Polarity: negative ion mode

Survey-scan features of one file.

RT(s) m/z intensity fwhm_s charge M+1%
46 145.929 6.9e1 2 - -
46 190.927 6.4e1 2 - -
47 296.876 1.4e3 3 - -
47 380.837 1.2e3 3 - -
47 548.756 9.9e2 2 - -
47 464.797 9.1e2 3 1 7
47 632.718 7.9e2 2 - -
47 800.637 7.3e2 2 - -
47 716.677 6.9e2 2 - -
47 212.918 5.3e2 4 - -
47 884.598 5.3e2 2 - -
47 802.639 4.7e2 2 - -
47 718.678 4.4e2 3 - -
47 968.557 4.1e2 2 - -
47 382.837 3.9e2 3 - -
47 970.562 3.7e2 2 - -
47 298.878 3.1e2 4 - -
47 888.603 1.7e2 2 - -
47 720.677 1.3e2 2 - -
47 280.903 1.2e2 2 - -
47 112.984 1.2e2 4 - -
47 215.042 9.3e1 3 - -
47 364.867 8.6e1 2 - -
47 214.918 7.6e1 3 - -
47 1226.410 2.0e2 3 - -
48 806.594 1.0e3 2 - -
48 808.594 7.3e2 2 - -
48 890.555 6.7e2 2 - -
48 722.633 6.5e2 2 - -
48 554.716 5.4e2 3 - -
48 892.553 5.2e2 2 - -
48 974.517 4.4e2 2 - -
48 640.674 3.9e2 3 - -
48 814.556 3.7e2 2 - -
48 1058.482 3.4e2 3 - -
48 1060.476 3.2e2 2 - -
48 810.595 2.7e2 2 - -
48 1142.443 2.3e2 3 - -
48 900.511 1.5e2 2 - -
48 984.466 1.3e2 2 - -
